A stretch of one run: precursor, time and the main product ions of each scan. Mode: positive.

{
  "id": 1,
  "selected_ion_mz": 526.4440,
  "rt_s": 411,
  "data": {"133.086": 15, "134.088": 6, "177.112": 19, "183.207": 7, "192.106": 4, "221.138": 7, "225.006": 4, "237.130": 4, "239.150": 9, "265.165": 6, "271.266": 9, "309.188": 7, "315.289": 9, "327.200": 72, "328.206": 7, "509.405": 100, "510.411": 20, "511.412": 8}
}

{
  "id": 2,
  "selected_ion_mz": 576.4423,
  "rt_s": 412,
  "data": {"105.070": 29, "106.071": 27, "121.098": 36, "183.077": 29, "184.073": 32, "194.946": 26, "235.248": 30, "261.264": 30, "262.120": 26, "269.154": 29, "273.079": 26, "281.245": 26, "395.356": 25, "413.372": 100, "414.381": 49, "529.346": 23, "574.273": 27, "574.433": 30}
}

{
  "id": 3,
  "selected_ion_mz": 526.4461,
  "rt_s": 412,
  "data": {"133.086": 15, "134.087": 4, "166.093": 3, "177.112": 17, "183.210": 6, "221.135": 13, "222.139": 4, "227.237": 5, "265.167": 3, "309.188": 4, "315.285": 7, "327.200": 49, "328.203": 12, "330.207": 3, "421.347": 4, "509.403": 100, "510.411": 19, "511.412": 8}
}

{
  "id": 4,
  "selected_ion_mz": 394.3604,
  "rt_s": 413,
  "data": {"107.067": 5, "111.122": 2, "113.128": 2, "117.089": 2, "133.086": 13, "151.095": 4, "175.103": 3, "177.110": 11, "181.099": 3, "195.122": 100, "196.125": 13, "235.202": 2, "314.047": 2, "361.104": 3, "377.325": 36, "378.328": 12, "379.333": 3, "381.315": 2}
}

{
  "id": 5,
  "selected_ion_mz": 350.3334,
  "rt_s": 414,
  "data": {"91.053": 13, "107.072": 7, "119.083": 27, "123.121": 7, "133.086": 28, "139.001": 7, "141.161": 7, "151.095": 100, "152.100": 5, "153.101": 7, "288.273": 11, "302.767": 7, "318.978": 7, "333.303": 15, "348.257": 7}
}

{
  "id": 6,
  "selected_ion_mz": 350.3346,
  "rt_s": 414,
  "data": {"105.031": 8, "107.070": 7, "111.109": 8, "113.134": 8, "119.085": 29, "133.086": 12, "134.093": 8, "149.134": 10, "151.096": 100, "152.099": 22, "161.086": 8, "181.118": 8, "207.131": 7, "217.035": 8, "315.161": 8, "333.297": 51, "334.304": 13, "337.194": 9}
}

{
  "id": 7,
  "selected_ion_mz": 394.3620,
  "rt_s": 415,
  "data": {"107.065": 8, "133.086": 16, "151.095": 14, "176.981": 7, "177.087": 6, "177.109": 24, "183.208": 7, "185.073": 7, "185.124": 8, "195.122": 89, "222.117": 7, "243.138": 7, "271.262": 9, "321.226": 7, "377.325": 100, "378.329": 32, "379.332": 16, "391.736": 7}
}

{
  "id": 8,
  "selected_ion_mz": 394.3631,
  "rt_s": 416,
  "data": {"105.071": 7, "107.071": 9, "112.092": 9, "127.073": 8, "133.085": 26, "167.150": 8, "195.123": 100, "196.133": 7, "197.126": 10, "213.160": 8, "285.223": 7, "333.299": 7, "357.286": 7, "377.328": 94, "378.329": 25, "379.334": 10, "379.810": 9, "380.310": 7}
}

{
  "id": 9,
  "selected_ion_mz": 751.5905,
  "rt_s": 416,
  "data": {"115.112": 62, "155.137": 100, "171.096": 62, "299.241": 66, "312.256": 59, "327.776": 88, "377.775": 88, "407.304": 66, "490.290": 62, "509.447": 62, "529.955": 62, "582.249": 66, "716.499": 72, "743.550": 75, "744.073": 72, "746.996": 91, "747.453": 62, "749.041": 62}
}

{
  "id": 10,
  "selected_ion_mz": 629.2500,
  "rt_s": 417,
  "data": {"95.087": 76, "127.114": 68, "141.116": 68, "168.108": 88, "215.147": 62, "224.095": 65, "261.107": 100, "262.119": 65, "283.064": 68, "292.957": 76, "295.183": 68, "303.047": 65, "349.186": 65, "382.356": 65, "387.290": 68, "565.806": 71, "575.395": 65, "622.038": 65}
}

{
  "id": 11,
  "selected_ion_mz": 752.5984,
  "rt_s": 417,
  "data": {"101.057": 62, "101.099": 59, "115.074": 59, "115.111": 92, "117.092": 69, "118.095": 59, "159.144": 100, "173.154": 56, "177.108": 59, "233.170": 56, "260.160": 62, "274.108": 56, "277.095": 72, "363.723": 56, "429.282": 59, "462.285": 72, "640.681": 67, "743.566": 77}
}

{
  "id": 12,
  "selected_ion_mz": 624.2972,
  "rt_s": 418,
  "data": {"105.034": 21, "119.985": 3, "136.084": 3, "163.075": 100, "164.078": 11, "165.077": 3, "175.130": 3, "221.115": 9, "254.144": 3, "261.833": 3, "297.247": 3, "327.121": 3, "365.233": 3, "369.132": 12, "427.172": 9, "481.377": 3, "607.236": 4, "621.420": 3}
}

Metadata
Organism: Homo sapiens
MS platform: maXis
Material: skin swab
Data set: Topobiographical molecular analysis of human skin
